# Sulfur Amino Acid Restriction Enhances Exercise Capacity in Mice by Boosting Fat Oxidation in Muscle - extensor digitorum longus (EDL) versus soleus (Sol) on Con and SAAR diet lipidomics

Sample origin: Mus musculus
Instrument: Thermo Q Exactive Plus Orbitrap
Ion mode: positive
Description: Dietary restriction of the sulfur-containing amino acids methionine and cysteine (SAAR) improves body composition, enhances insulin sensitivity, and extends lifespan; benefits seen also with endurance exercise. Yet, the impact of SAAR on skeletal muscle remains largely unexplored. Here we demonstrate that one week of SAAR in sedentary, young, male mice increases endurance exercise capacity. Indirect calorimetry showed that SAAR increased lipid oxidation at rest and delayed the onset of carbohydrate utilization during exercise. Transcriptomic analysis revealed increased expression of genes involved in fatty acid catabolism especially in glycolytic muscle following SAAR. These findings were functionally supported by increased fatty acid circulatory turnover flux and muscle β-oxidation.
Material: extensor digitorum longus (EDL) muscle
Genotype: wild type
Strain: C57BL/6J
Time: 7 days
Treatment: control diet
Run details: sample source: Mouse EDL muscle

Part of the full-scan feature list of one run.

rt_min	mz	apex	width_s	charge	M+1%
20.00	988.854	5.4e5	11	-	-
20.03	875.607	1.3e6	17	1	72
20.05	857.759	9.4e5	13	-	-
20.07	899.930	1.1e6	11	-	-
20.07	339.289	3.8e5	18	-	-
20.10	972.858	1.6e6	11	1	53
20.10	899.943	1.4e6	11	-	-
20.10	883.774	1.3e6	11	1	42
20.10	763.670	5.2e5	10	1	58
20.10	566.623	3.7e5	14	-	-
20.10	605.541	2.6e5	10	-	-
20.10	319.263	2.4e5	6	-	-
20.12	965.828	1.7e6	13	1	55
20.12	902.666	8.9e5	10	-	-
20.12	979.845	5.3e5	13	-	-
20.12	549.596	2.7e5	10	-	-
20.12	786.708	2.3e5	13	-	-
20.14	905.756	1.6e6	13	1	75
20.14	830.770	3.0e5	11	-	-
20.14	837.522	2.8e5	10	-	-
20.14	804.851	2.4e5	24	-	-
20.14	563.503	2.2e5	10	-	-
20.17	829.726	5.2e5	7	-	-
20.17	962.817	2.9e5	6	-	-
20.17	599.503	2.8e5	11	-	-
20.17	817.760	2.2e5	14	-	-
20.17	819.873	2.2e5	7	-	-
20.19	996.896	1.1e6	8	1	50
20.19	866.816	7.0e5	8	1	63
20.19	896.828	5.0e5	6	-	-
20.19	589.519	2.9e5	6	-	-
20.19	746.702	2.2e5	18	-	-
20.21	976.830	1.2e6	11	1	67
20.21	757.700	2.6e5	14	-	-
20.21	666.686	2.5e5	10	-	-
20.21	754.430	2.4e5	8	-	-
20.21	526.316	2.2e5	8	-	-
20.24	892.832	2.0e6	10	1	53
20.24	849.999	1.3e6	8	1	56
20.24	855.739	1.3e6	10	1	72
20.24	851.580	1.1e6	11	1	53
20.24	964.852	6.6e5	10	1	80
20.24	938.817	5.6e5	11	-	-
20.24	832.774	3.5e5	10	-	-
20.26	922.843	1.7e6	8	1	61
20.26	833.757	9.2e5	6	1	36
20.26	714.618	5.0e5	8	1	55
20.26	549.487	4.4e5	7	-	-
20.26	978.869	2.5e5	10	-	-
20.31	878.639	8.5e5	11	1	42
20.31	976.886	6.4e5	15	1	59
20.31	990.868	4.6e5	8	1	67
20.33	881.754	1.4e6	14	1	81
20.33	875.978	1.4e6	8	-	-
20.33	859.776	1.0e6	7	-	-
20.33	877.621	9.3e5	13	1	63
20.33	313.273	3.0e5	11	-	-
20.35	941.827	1.7e6	14	1	63
20.35	948.858	1.7e6	15	1	71
20.35	918.828	6.9e5	11	-	-
20.35	666.598	4.2e5	13	-	-
20.38	742.670	1.5e6	10	1	56
20.40	885.790	6.3e5	13	1	84
20.40	702.649	5.4e5	66	-	-
20.40	464.321	2.3e5	10	-	-
20.40	304.299	2.3e5	4	-	-
20.40	502.373	2.2e5	29	-	-
20.42	974.874	1.7e6	13	1	64
20.42	690.617	1.4e6	13	1	68
20.42	940.831	7.2e5	22	-	-
20.42	806.759	2.8e5	11	-	-
20.42	770.747	2.4e5	18	-	-
20.45	967.843	1.4e6	11	1	67
20.45	880.777	3.9e5	11	-	-
20.45	468.389	2.6e5	11	-	-
20.47	901.952	1.2e6	14	-	-
20.47	924.747	3.2e5	10	-	-
20.49	907.770	2.1e6	15	1	73
20.49	601.519	9.4e5	14	1	46
20.49	788.752	6.3e5	27	-	-
20.49	958.841	4.9e5	14	1	85
20.52	808.774	8.8e5	10	1	59
20.52	832.775	8.2e5	11	1	56
20.52	906.791	7.8e5	10	1	70
20.52	629.550	4.9e5	10	1	33
20.52	580.639	3.0e5	15	1	51
20.52	563.612	3.0e5	14	-	-
20.54	882.791	1.9e6	11	1	53
20.54	998.911	1.5e6	13	1	42
20.54	978.848	1.4e6	28	1	68
20.54	791.704	6.6e5	11	1	58
20.54	949.646	2.3e5	11	1	51
20.54	833.888	2.3e5	13	-	-
20.58	933.787	1.0e6	11	1	51
20.58	964.831	4.0e5	11	1	52
20.58	591.534	3.3e5	13	-	-
20.58	895.775	2.9e5	7	-	-
20.58	762.806	2.7e5	22	-	-
20.61	834.791	2.0e6	11	1	56
20.61	932.806	2.6e5	8	-	-
